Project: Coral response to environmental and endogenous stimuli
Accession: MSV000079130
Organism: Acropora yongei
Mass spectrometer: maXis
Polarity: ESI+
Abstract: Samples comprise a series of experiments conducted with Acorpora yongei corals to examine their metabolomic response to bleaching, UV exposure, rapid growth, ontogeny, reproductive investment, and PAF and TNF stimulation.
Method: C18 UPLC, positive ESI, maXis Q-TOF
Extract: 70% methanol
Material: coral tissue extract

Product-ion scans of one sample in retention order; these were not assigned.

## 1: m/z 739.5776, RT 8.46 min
381.2969 (999), 382.2985 (279), 226.9519 (114), 385.1266 (93), 383.2948 (84), 336.9256 (83), 243.9388 (80), 301.2100 (80), 222.1639 (75), 244.9339 (75), 128.1034 (74), 275.1555 (71), 398.8957 (68), 536.3487 (68), 635.3698 (68), 200.9444 (67), 379.9265 (67), 329.0852 (65), 485.2642 (65), 289.1444 (64), 328.9156 (64), 500.5024 (64), 400.8833 (62), 478.3405 (62), 677.8642 (62), 294.9225 (61), 487.8674 (59), 681.3818 (59)

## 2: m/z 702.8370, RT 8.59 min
226.9503 (999), 158.9681 (422), 294.9468 (249), 362.9271 (234), 572.8495 (200), 387.2296 (188), 353.1202 (182), 419.3006 (182), 227.9506 (170), 472.8986 (170), 458.8698 (161), 184.0855 (152), 430.9182 (152), 430.8217 (143), 462.3165 (143), 386.2333 (131), 449.0453 (131), 345.2401 (128), 424.8939 (128), 363.9424 (125), 427.2601 (125), 429.2905 (125), 567.3375 (125), 582.7711 (125), 311.1066 (121), 519.4001 (121), 640.8605 (121), 700.4182 (121)

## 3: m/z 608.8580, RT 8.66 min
200.9516 (999), 336.9262 (429), 226.9554 (273), 209.0767 (207), 293.1347 (207), 514.8654 (194), 362.9256 (183), 475.9112 (183), 379.9232 (180), 158.9586 (173), 150.1297 (169), 227.9651 (166), 535.8472 (162), 406.9554 (156), 129.9913 (145), 181.1005 (142), 439.2228 (138), 184.0747 (135), 334.2577 (135), 445.2704 (131), 354.9850 (124), 564.5678 (124), 315.9059 (111), 451.3381 (107), 471.3073 (104), 387.3252 (97), 250.3144 (93), 537.3086 (93)

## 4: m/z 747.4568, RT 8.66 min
385.2343 (999), 184.0705 (346), 336.9243 (297), 386.2553 (223), 744.5931 (166), 143.9402 (147), 200.9526 (145), 158.9636 (140), 550.8445 (135), 90.9798 (130), 226.9566 (126), 448.8766 (126), 407.8753 (121), 216.9243 (112), 231.1341 (112), 387.2468 (109), 430.9208 (109), 200.9870 (107), 511.2502 (107), 420.8791 (102), 452.7387 (102), 478.1497 (100), 472.9073 (97), 447.9115 (95), 409.1786 (93), 540.9036 (90), 391.9095 (85), 729.4922 (85)

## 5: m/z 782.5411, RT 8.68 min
184.0737 (999), 582.8741 (180), 200.9559 (152), 419.3045 (132), 158.9711 (122), 472.8855 (122), 413.2626 (119), 211.8309 (112), 708.8598 (112), 226.9474 (107), 578.1248 (107), 271.8974 (101), 226.9836 (99), 310.9275 (99), 440.8801 (99), 655.1973 (99), 780.5541 (99), 306.9015 (94), 352.9742 (94), 625.8652 (94), 466.1068 (91), 689.4324 (91), 770.8708 (89), 780.1260 (89), 393.1948 (86), 723.5111 (86), 305.8947 (84), 242.9252 (81)

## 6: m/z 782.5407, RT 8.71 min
184.0724 (999), 489.7993 (222), 158.9610 (212), 102.0529 (198), 185.0682 (195), 294.9329 (188), 433.8627 (188), 367.9088 (181), 404.9209 (181), 366.8941 (178), 372.9170 (175), 437.1728 (164), 265.9543 (157), 505.8999 (150), 503.4991 (147), 242.9230 (144), 249.1034 (144), 349.9370 (144), 200.9514 (137), 447.9196 (133), 288.9178 (123), 484.3793 (123), 376.0498 (113), 362.2583 (110), 598.8444 (110), 636.1780 (110), 589.1632 (106), 766.3185 (106)

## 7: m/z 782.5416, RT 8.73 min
184.0729 (999), 446.9012 (332), 200.9508 (287), 226.9529 (284), 443.9138 (232), 447.9104 (226), 306.8973 (213), 582.8848 (200), 508.8891 (193), 514.9047 (184), 184.1066 (177), 439.8434 (177), 223.0901 (174), 378.9168 (174), 737.6834 (174), 185.0846 (168), 304.8889 (164), 379.9144 (164), 693.8690 (164), 496.3431 (158), 660.4684 (155), 779.5175 (145), 310.9373 (135), 372.8951 (135), 375.9372 (135), 404.9255 (135), 216.9238 (132), 376.9489 (132)

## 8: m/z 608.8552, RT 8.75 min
200.9510 (999), 404.9263 (304), 180.0761 (207), 226.9586 (204), 197.9793 (179), 223.0905 (179), 310.9308 (179), 378.9238 (179), 158.9666 (175), 427.3133 (166), 605.4128 (163), 201.9522 (157), 337.9221 (144), 129.9912 (141), 437.1979 (141), 265.0982 (135), 167.0813 (132), 177.0498 (128), 472.8853 (128), 541.3986 (128), 336.9233 (125), 266.9679 (119), 338.0668 (113), 437.3602 (113), 606.4184 (113), 524.8430 (110), 406.0042 (106), 265.9641 (94)

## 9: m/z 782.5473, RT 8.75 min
184.0731 (999), 782.5590 (205), 158.9610 (150), 443.9105 (139), 242.9169 (137), 226.9511 (135), 603.7686 (126), 294.9466 (118), 186.0862 (111), 393.2223 (111), 185.0745 (104), 375.9418 (100), 200.9474 (98), 644.9119 (96), 146.9908 (94), 333.9410 (94), 514.8751 (94), 500.4850 (91), 460.9222 (89), 304.9208 (87), 424.8977 (85), 320.2536 (83), 423.2543 (83), 615.3643 (81), 665.4504 (81), 420.3074 (78), 430.9040 (78), 488.8705 (76)

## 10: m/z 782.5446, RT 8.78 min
184.0730 (999), 378.9157 (200), 370.9660 (158), 106.9455 (155), 158.9605 (155), 498.9022 (144), 288.9320 (136), 556.8730 (136), 382.2975 (128), 395.9033 (128), 742.4614 (128), 453.8621 (122), 514.9157 (122), 319.3360 (117), 779.5103 (114), 527.8620 (111), 185.0753 (108), 186.0784 (105), 502.8752 (105), 381.3136 (103), 520.2493 (100), 729.4771 (100), 268.9328 (97), 527.3226 (97), 517.9368 (92), 356.9078 (80), 226.9489 (75), 771.3970 (53)

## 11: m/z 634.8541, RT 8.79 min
226.9520 (999), 158.9636 (263), 362.9210 (232), 632.4782 (229), 228.9489 (184), 279.0852 (178), 569.4065 (175), 249.0881 (172), 364.8847 (169), 598.4071 (166), 288.9328 (151), 294.9326 (139), 475.0002 (139), 599.8929 (139), 615.3997 (139), 545.8864 (136), 556.8821 (136), 501.3230 (133), 225.9565 (130), 502.3127 (121), 235.1331 (118), 364.9152 (118), 505.3906 (112), 535.4561 (106), 549.3046 (106), 430.9252 (103), 281.1804 (100), 461.3673 (100)

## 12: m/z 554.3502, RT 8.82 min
200.9513 (999), 242.9322 (552), 214.1513 (503), 266.2170 (487), 289.1477 (479), 353.9225 (479), 513.3349 (471), 188.1004 (463), 336.9222 (463), 262.9153 (455), 539.8710 (422), 226.9429 (414), 411.2659 (414), 216.9240 (390), 279.9064 (390), 511.3279 (390), 494.3726 (373), 493.3731 (341), 547.0807 (284), 362.9288 (276), 341.1803 (268), 404.8939 (260), 552.5200 (260), 350.8942 (252), 552.2458 (211), 552.3488 (211), 325.2156 (203), 373.2260 (203)

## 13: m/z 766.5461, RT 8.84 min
184.0720 (999), 226.9539 (123), 200.9458 (119), 185.0816 (115), 362.9206 (110), 124.9939 (77), 186.0781 (66), 288.9231 (65), 67.8861 (63), 624.8697 (60), 399.2119 (55), 608.8701 (55), 546.3788 (53), 629.1354 (53), 430.9165 (52), 322.2369 (51), 216.9242 (50), 293.1755 (50), 279.2645 (47), 709.5115 (44), 390.1581 (42), 566.8870 (41), 707.5144 (34), 194.8694 (32), 250.1821 (30), 430.8875 (30), 164.1693 (27), 458.1025 (27)

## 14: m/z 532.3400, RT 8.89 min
226.9471 (999), 107.9684 (844), 496.3477 (779), 174.9611 (662), 466.3636 (597), 430.9115 (584), 200.9558 (571), 480.0609 (571), 462.8761 (558), 530.5291 (558), 436.8934 (545), 381.1179 (519), 330.8997 (506), 333.2352 (506), 294.9324 (441), 465.3628 (441), 335.2509 (428), 467.3311 (363), 288.9614 (311)

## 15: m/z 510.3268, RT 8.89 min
200.9498 (999), 493.3859 (999), 306.8824 (968), 501.5800 (861), 336.2282 (784), 171.0634 (753), 335.1015 (753), 507.3998 (738), 239.9541 (707), 507.3640 (707), 508.5373 (707), 399.3185 (661), 466.7032 (661), 263.2540 (630), 293.2124 (630), 288.9276 (599), 173.0814 (584), 305.2505 (584), 469.3553 (584), 405.3261 (553), 465.2640 (553), 243.9411 (538), 231.0972 (507), 465.3499 (507), 508.2923 (492), 453.2798 (476), 507.3281 (461), 418.0209 (430)

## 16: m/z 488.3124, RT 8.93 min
237.1110 (999), 216.9319 (984), 165.0525 (896), 449.2846 (837), 285.0001 (823), 336.9268 (808), 226.9547 (749), 453.7863 (735), 287.1240 (705), 200.9470 (690), 214.9732 (690), 249.1376 (690), 353.2689 (690), 317.1337 (646), 349.2779 (646), 431.2049 (646), 129.9910 (632), 311.3551 (602), 355.1829 (602), 438.9091 (602), 107.9642 (544), 449.7910 (529), 292.8105 (485), 349.8621 (485), 451.2610 (485), 378.3374 (470), 174.9559 (455), 485.3954 (455)

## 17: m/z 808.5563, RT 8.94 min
184.0734 (999), 336.9296 (328), 330.2448 (290), 430.9117 (222), 806.6095 (222), 805.5551 (210), 445.2526 (192), 294.9393 (183), 466.8752 (157), 158.9670 (154), 392.3303 (154), 404.9044 (154), 546.9501 (154), 333.9477 (148), 465.2130 (148), 599.8570 (148), 472.8908 (145), 621.5051 (142), 226.9497 (139), 185.0801 (133), 747.5213 (130), 759.4191 (130), 159.9710 (127), 290.2382 (127), 535.1368 (127), 794.5706 (127), 529.3151 (124), 195.0469 (121)

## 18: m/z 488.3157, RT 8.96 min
200.9516 (999), 226.9491 (747), 239.9606 (670), 284.9132 (621), 342.2474 (611), 177.1081 (582), 337.0613 (446), 217.9248 (436), 147.9914 (427), 224.2095 (417), 216.9218 (407), 443.3530 (398), 243.9477 (388), 402.1278 (369), 276.9412 (310), 168.0706 (281), 471.3156 (252), 461.0717 (223), 218.9249 (204), 308.9058 (184), 352.9254 (175), 471.3847 (165), 463.8578 (155)

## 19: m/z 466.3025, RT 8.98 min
329.2384 (999), 243.9476 (383), 401.3377 (318), 397.2338 (265), 181.1244 (259), 107.9705 (254), 399.3109 (254), 144.0762 (248), 331.2404 (248), 226.9516 (238), 382.9114 (238), 439.2180 (211), 158.9609 (205), 242.9384 (200), 330.2415 (200), 364.2114 (194), 449.3103 (194), 464.2091 (194), 200.9500 (189), 362.9288 (189), 463.5404 (184), 447.3214 (167), 361.1945 (162), 208.9412 (157), 463.2791 (103)

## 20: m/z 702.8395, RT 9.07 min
430.9118 (999), 362.9265 (434), 226.9490 (385), 498.9041 (191), 279.0815 (152), 516.4014 (152), 321.2158 (143), 392.3308 (136), 158.9710 (131), 518.3887 (131), 228.9606 (118), 407.2884 (118), 431.0774 (111), 365.1313 (108), 500.8099 (108), 501.3712 (108), 294.2600 (104), 439.8191 (104), 566.8942 (104), 405.2065 (102), 643.1896 (102), 294.9431 (99), 405.9200 (99), 336.9180 (97), 391.3066 (97), 432.8932 (95), 449.0280 (92), 636.4291 (92)

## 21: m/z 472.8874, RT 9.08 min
200.9510 (999), 471.3666 (232), 118.0532 (229), 135.0540 (222), 172.0986 (148), 331.2551 (132), 226.9445 (129), 405.2747 (126), 158.9635 (106), 336.9261 (100), 130.0479 (97), 292.8960 (90), 408.1081 (77), 118.0684 (71)

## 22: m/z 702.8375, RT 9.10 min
226.9512 (999), 362.9297 (234), 430.9148 (180), 294.9403 (173), 161.0659 (164), 211.0181 (149), 449.3200 (149), 363.2901 (131), 259.9171 (129), 138.0168 (127), 393.3020 (120), 329.2450 (118), 631.4797 (118), 617.8364 (116), 618.3312 (112), 252.9223 (103), 485.3620 (103), 104.1080 (99), 227.9654 (96), 291.0943 (92), 268.1012 (90), 403.2228 (85), 636.4204 (85), 600.3418 (83), 492.8309 (79), 627.3058 (79), 320.1331 (68), 612.4464 (66)

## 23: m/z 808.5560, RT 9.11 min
184.0732 (999), 185.0699 (196), 200.9534 (143), 806.5588 (111), 294.0319 (102), 226.9359 (100), 401.9397 (98), 430.9296 (96), 336.9250 (95), 657.4620 (95), 469.9264 (93), 750.8086 (89), 397.2230 (87), 535.8525 (87), 556.8495 (86), 362.9336 (84), 373.9425 (84), 514.8976 (84), 404.8987 (82), 404.9277 (82), 773.5099 (82), 622.5248 (80), 794.6127 (80), 265.9614 (77), 805.6036 (75), 465.2314 (73), 540.8626 (73), 354.9254 (71)

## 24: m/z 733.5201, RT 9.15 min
393.2974 (999), 226.9491 (380), 394.3035 (287), 158.9663 (175), 219.2463 (132), 540.8995 (128), 394.8822 (123), 184.0764 (116), 133.0864 (111), 393.2269 (111), 595.4948 (107), 333.1819 (105), 363.1724 (103), 200.9516 (100), 399.2305 (98), 405.9407 (96), 648.4962 (96), 489.8928 (91), 159.9665 (89), 394.3475 (89), 623.3542 (87), 625.8759 (87), 243.9405 (86), 259.9171 (84), 365.2499 (78), 430.9130 (78), 442.8678 (78), 404.9109 (77)

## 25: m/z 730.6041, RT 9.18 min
393.2975 (999), 394.2993 (296), 200.9514 (100), 226.9506 (80), 395.3015 (74), 310.9380 (51), 413.2627 (47), 625.8005 (47), 727.4808 (45), 239.9639 (44), 357.2007 (44), 390.2093 (44), 515.8819 (44), 452.3830 (43), 390.8779 (41), 424.9020 (40), 404.9185 (37), 357.1217 (36), 360.3388 (36), 379.9115 (36), 507.3248 (36), 158.9624 (36), 227.0916 (36), 608.8702 (36), 387.3330 (35), 393.7515 (35), 420.8831 (35), 306.8841 (34)

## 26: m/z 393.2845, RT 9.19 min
149.0207 (999), 281.1707 (356), 150.0199 (184), 391.2662 (169), 165.1597 (164), 109.1003 (161), 167.0346 (155), 391.2190 (149), 151.0278 (129), 191.0347 (123), 333.1877 (112), 363.1632 (106), 158.9530 (75)

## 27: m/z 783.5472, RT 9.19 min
393.2954 (999), 413.2657 (675), 394.2988 (262), 414.2674 (169), 226.9529 (46), 184.0711 (46), 415.2673 (42), 446.9081 (41), 411.2668 (40), 393.3690 (30), 446.9418 (28), 395.3023 (26), 413.3462 (24), 409.2572 (23), 413.0226 (21), 200.9440 (20), 158.9605 (20), 396.7742 (20), 463.3338 (19), 378.9135 (19), 410.2783 (19), 489.8906 (19), 125.0025 (19), 294.9355 (19), 219.1687 (18), 374.8809 (17), 388.8451 (17), 431.2829 (17)

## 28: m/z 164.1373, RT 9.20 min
135.1051 (999), 134.0975 (648), 120.0780 (508), 149.1185 (367), 148.1109 (342), 121.0881 (142), 107.0713 (140), 162.1378 (137), 108.0841 (133), 122.0923 (119), 136.1079 (112), 94.0632 (106), 106.0639 (101), 119.0736 (99), 132.0821 (92), 146.0942 (67), 105.0559 (65), 136.0592 (56), 149.8464 (56), 135.9362 (54), 135.9919 (36)

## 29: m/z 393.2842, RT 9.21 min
149.0228 (999), 249.1756 (160), 150.0283 (145), 179.0680 (140), 151.0380 (132), 121.0299 (127), 332.2627 (127), 203.1027 (122), 278.1712 (122), 307.2395 (122), 281.1798 (119), 391.2317 (109), 329.2369 (107), 179.1479 (99), 167.0349 (94), 123.9436 (92), 338.2130 (86), 149.0464 (81), 310.8289 (74), 149.1752 (69)

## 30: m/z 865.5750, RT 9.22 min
393.2963 (999), 495.3054 (608), 226.9488 (272), 198.9577 (209), 394.3032 (197), 501.3399 (194), 294.9328 (165), 807.5150 (156), 319.1574 (153), 476.3058 (153), 353.9167 (151), 512.8707 (151), 306.8907 (142), 430.9120 (142), 615.8577 (142), 492.3792 (136), 528.1077 (136), 200.9433 (130), 401.9520 (130), 594.8380 (130), 311.9246 (127), 492.4101 (127), 496.2989 (127), 184.0691 (122), 413.2703 (122), 497.3188 (122), 585.5071 (122), 424.8934 (119)

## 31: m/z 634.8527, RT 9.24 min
226.9516 (999), 158.9621 (269), 294.9441 (125), 549.3644 (122), 324.0576 (112), 216.9183 (97), 349.2115 (91), 223.1529 (87), 364.9032 (81), 407.1960 (81), 489.0685 (79), 405.2426 (76), 393.2972 (73), 459.0611 (71), 632.5090 (69), 312.1286 (68), 263.1285 (65), 296.8602 (65), 366.9285 (63), 502.1603 (63), 362.9294 (57), 366.8865 (57), 295.1175 (56), 324.1042 (54), 421.3280 (54), 227.9589 (53), 394.8814 (53), 232.9255 (51)

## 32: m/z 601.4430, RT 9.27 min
226.9533 (999), 167.0347 (500), 329.2352 (447), 598.4101 (447), 190.9220 (377), 242.9257 (366), 335.2618 (343), 333.2388 (296), 330.2448 (290), 540.4440 (290), 598.8970 (290), 599.4280 (290), 573.8726 (279), 202.9606 (273), 130.9844 (267), 531.3774 (256), 298.9137 (250), 362.9227 (250), 200.9526 (244), 543.3905 (244), 496.3520 (238), 397.2293 (232), 158.9607 (226), 484.3610 (221), 503.4000 (221), 271.1523 (215), 359.2602 (215), 292.1433 (209)

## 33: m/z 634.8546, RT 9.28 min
226.9509 (999), 158.9637 (184), 362.9225 (119), 294.9378 (92), 200.9487 (80), 389.2738 (75), 147.0800 (72), 199.1093 (68), 294.9636 (67), 294.8611 (61), 571.4588 (60), 227.9621 (59), 365.1274 (59), 402.9542 (59), 393.2813 (55), 413.1692 (53), 228.9545 (52), 350.2534 (48), 413.2703 (47), 243.1184 (45), 180.0734 (44), 567.3179 (43), 501.9149 (41), 573.0251 (41), 455.3504 (37), 573.9354 (37), 566.2897 (35), 544.4867 (29)

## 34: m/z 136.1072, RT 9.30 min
121.0882 (999), 120.0801 (691), 136.1110 (292), 106.0642 (266), 108.0885 (115), 122.0917 (115), 124.0744 (95), 132.0779 (90), 91.0538 (87), 107.0688 (87), 104.0511 (69), 94.0654 (63), 119.8330 (63), 134.0972 (31)

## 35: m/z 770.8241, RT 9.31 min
430.9101 (999), 498.8958 (505), 362.9236 (441), 566.8838 (403), 226.9519 (289), 473.3657 (178), 437.3143 (175), 158.9608 (172), 627.5187 (166), 554.0904 (158), 633.4753 (158), 391.2987 (152), 768.5853 (149), 198.9633 (146), 365.1503 (146), 413.2726 (146), 719.8377 (146), 227.9499 (143), 634.9137 (137), 767.5776 (131), 400.1985 (123), 414.2826 (120), 768.4300 (120), 349.1891 (114), 184.0773 (111), 394.3200 (111), 708.9335 (111), 766.5775 (111)

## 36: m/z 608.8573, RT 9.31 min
200.9522 (999), 336.9267 (261), 362.9279 (217), 281.2066 (192), 378.0941 (192), 158.9649 (189), 606.3923 (186), 289.1513 (183), 270.9759 (176), 422.2312 (176), 230.0097 (170), 378.3379 (170), 291.8785 (151), 446.9093 (145), 220.9169 (142), 515.8905 (142), 593.3587 (142), 226.9485 (135), 197.9736 (132), 249.1537 (129), 423.8972 (129), 193.0871 (126), 268.9453 (126), 327.0884 (126), 335.2186 (120), 201.1928 (113), 214.0116 (113), 279.0715 (113)

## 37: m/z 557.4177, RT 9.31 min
200.9510 (999), 183.0742 (550), 226.9444 (465), 158.9628 (441), 201.9589 (418), 519.2794 (410), 395.2493 (403), 554.3668 (387), 237.1052 (364), 516.3788 (364), 555.2434 (356), 336.9187 (349), 554.4277 (349), 146.9787 (333), 525.9240 (325), 511.3262 (318), 119.0826 (310), 239.0951 (302), 251.1209 (302), 555.4028 (302), 298.9039 (294), 216.9251 (263), 288.9212 (263), 361.2968 (256), 277.1797 (248), 326.8904 (240), 513.3893 (224), 487.3184 (217)

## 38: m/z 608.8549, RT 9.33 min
200.9520 (999), 226.9476 (192), 177.0895 (186), 336.9307 (137), 338.9345 (124), 201.9557 (115), 266.9841 (100), 251.1619 (99), 362.9328 (97), 129.9866 (95), 155.9618 (90), 265.9592 (90), 270.9792 (88), 158.9635 (84), 374.9006 (84), 560.2678 (84), 484.3531 (80), 388.8304 (79), 397.1825 (75), 477.3402 (73), 419.2717 (68), 447.9238 (68), 254.8656 (64), 542.4130 (60), 402.2076 (57), 543.0714 (55), 555.1778 (53), 531.4655 (44)

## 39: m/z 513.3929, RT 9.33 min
174.9377 (999), 240.9265 (653), 447.3396 (581), 239.9637 (571), 306.8839 (520), 395.1623 (520), 226.9565 (510), 281.1733 (500), 510.5525 (479), 264.1981 (469), 243.9477 (418), 128.9518 (408), 158.9663 (408), 107.9685 (387), 451.3419 (387), 196.0964 (306), 221.1241 (296), 244.9714 (275), 230.9282 (265), 351.1331 (245), 399.9716 (235), 511.2047 (224), 511.5782 (204), 378.3341 (184), 470.1627 (163)

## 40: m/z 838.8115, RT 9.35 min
430.9126 (999), 362.9263 (427), 498.9037 (427), 226.9486 (372), 294.9362 (362), 184.0734 (351), 654.5096 (181), 693.8286 (157), 836.5748 (157), 200.9546 (155), 634.8789 (147), 106.0643 (144), 431.9230 (136), 728.8417 (134), 366.8829 (129), 406.4576 (129), 768.5863 (126), 660.8023 (113), 582.8909 (110), 634.9140 (107), 641.8430 (107), 393.2855 (102), 472.8897 (102), 725.7878 (102), 432.9266 (100), 566.8159 (100), 748.4643 (100), 158.9635 (97)

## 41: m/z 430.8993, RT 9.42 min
158.9646 (999), 226.9505 (284), 243.0842 (146), 232.0939 (127), 178.9934 (122), 339.2166 (117), 162.9399 (112), 211.0870 (107), 311.2992 (107), 366.3148 (107), 230.0549 (104), 428.3215 (99), 429.2902 (91), 416.2817 (88), 178.0123 (81), 312.2972 (78), 286.9388 (73), 159.9686 (70), 109.0942 (57), 226.9863 (49)

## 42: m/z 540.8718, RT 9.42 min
200.9513 (999), 129.9876 (226), 485.3783 (156), 481.3660 (129), 245.0741 (125), 310.9341 (121), 471.3239 (119), 227.9520 (113), 294.9327 (113), 539.3414 (109), 226.9551 (105), 230.9311 (105), 158.9665 (100), 179.0839 (100), 378.0707 (98), 270.9708 (96), 538.5911 (90), 362.8606 (82), 226.8754 (78), 336.9225 (74), 203.2417 (70), 254.9068 (64), 268.9615 (64), 236.1224 (45), 400.8794 (41), 193.0760 (37)

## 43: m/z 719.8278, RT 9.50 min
226.9507 (999), 378.9156 (301), 362.9273 (261), 179.1005 (208), 579.5050 (208), 159.9641 (199), 242.9275 (185), 200.9520 (182), 379.0012 (182), 472.9064 (182), 295.8675 (179), 650.8809 (175), 163.1488 (172), 336.9232 (172), 310.9265 (169), 158.9625 (165), 404.9103 (165), 408.3344 (165), 577.5185 (162), 106.9497 (159), 535.9312 (159), 379.9092 (152), 612.8458 (149), 242.0157 (146), 243.9384 (146), 349.1715 (146), 430.9150 (146), 446.8993 (146)

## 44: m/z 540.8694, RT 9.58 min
200.9518 (999), 265.9647 (141), 538.5972 (128), 134.9965 (91), 158.9608 (87), 310.9315 (86), 539.2644 (86), 430.8471 (84), 226.9522 (83), 242.9391 (83), 203.1061 (78), 198.9807 (74), 473.3928 (74), 200.8632 (71), 422.8500 (71), 336.9196 (68), 442.2358 (68), 242.9143 (66), 359.8956 (65), 404.8350 (65), 268.9688 (62), 539.2302 (62), 294.9370 (60), 294.8687 (58), 537.5355 (58), 129.9869 (55), 433.3582 (53), 201.9534 (52)

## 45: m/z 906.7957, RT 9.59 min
430.9124 (999), 498.9043 (675), 226.9517 (517), 362.9303 (488), 566.8849 (276), 499.8985 (254), 158.9692 (250), 770.8722 (225), 459.0537 (202), 638.8075 (199), 242.9187 (180), 256.8398 (177), 343.2098 (164), 568.9180 (164), 437.1947 (161), 294.9394 (154), 341.8985 (154), 514.8707 (154), 838.8260 (154), 553.8903 (151), 575.3824 (151), 608.8842 (148), 634.8817 (141), 661.3409 (141), 517.3619 (138), 625.8364 (138), 364.9459 (135), 570.8848 (135)

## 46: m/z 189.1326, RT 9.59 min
134.0969 (999), 149.1215 (743), 174.1283 (290), 135.1029 (228), 173.1161 (205), 148.1178 (177), 150.1250 (157), 101.9607 (153), 145.0888 (136), 159.0893 (133), 136.0971 (61)

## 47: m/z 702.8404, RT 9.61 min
226.9534 (999), 362.9272 (455), 158.9671 (251), 430.9082 (198), 294.9417 (153), 385.8982 (107), 431.9431 (107), 227.9516 (95), 159.9693 (91), 456.8441 (88), 265.9554 (83), 363.9313 (77), 297.1049 (76), 450.8196 (74), 552.5945 (74), 328.9965 (73), 455.9470 (71), 668.5162 (71), 379.9127 (70), 447.9087 (70), 485.3629 (70), 430.8395 (68), 670.5554 (68), 375.3300 (67), 359.0435 (65), 401.9258 (65), 566.8985 (65), 200.9538 (62)

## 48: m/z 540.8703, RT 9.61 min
200.9528 (999), 226.9543 (286), 129.9927 (147), 376.3176 (129), 538.3672 (124), 265.9683 (108), 471.4254 (108), 107.9731 (100), 198.9978 (100), 268.9333 (97), 539.3281 (95), 308.8895 (93), 252.8721 (91), 376.8158 (91), 337.9327 (87), 158.9666 (85), 407.1414 (85), 483.3438 (81), 129.9644 (73), 228.9615 (73), 135.0060 (66), 362.9229 (62), 538.5750 (52), 227.9298 (41), 227.8186 (39), 442.2993 (37), 367.0214 (33)

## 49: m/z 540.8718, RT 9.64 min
200.9522 (999), 158.9644 (280), 336.9451 (184), 226.9572 (168), 129.9866 (160), 337.9322 (160), 291.1487 (158), 184.9022 (152), 539.2598 (147), 174.9407 (136), 252.8717 (136), 310.9253 (134), 286.8318 (131), 217.9459 (120), 347.0549 (120), 201.9562 (110), 389.3652 (110), 242.9422 (107), 268.9459 (102), 387.0634 (91), 409.2195 (75), 498.2580 (43)

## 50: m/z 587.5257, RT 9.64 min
553.3713 (999), 248.8873 (917), 227.9505 (903), 219.0667 (876), 265.9584 (876), 200.9497 (862), 253.0584 (862), 372.1898 (821), 312.9914 (752), 476.8675 (712), 236.1659 (698), 319.2258 (698), 259.9172 (657), 216.9276 (643), 158.9684 (616), 107.0526 (602), 305.0987 (588), 337.9212 (561), 201.1481 (534), 480.4160 (534), 499.3825 (534), 585.5521 (534), 226.9510 (520), 524.8305 (506), 516.8641 (493), 285.1524 (451), 368.8953 (451), 519.1198 (451)

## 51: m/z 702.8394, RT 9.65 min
226.9519 (999), 362.9252 (254), 294.9369 (248), 430.9149 (178), 158.9628 (140), 227.9587 (94), 363.9276 (75), 166.0466 (72), 699.4979 (65), 498.9069 (62), 543.3975 (62), 629.2365 (62), 519.2559 (61), 447.9081 (59), 570.4286 (59), 228.9793 (58), 637.4051 (58), 345.2628 (56), 362.9622 (54), 428.3063 (54), 511.3951 (52), 634.8752 (51), 289.1521 (50), 265.9604 (48), 364.9308 (48), 90.9800 (46), 433.3044 (46), 643.4991 (46)
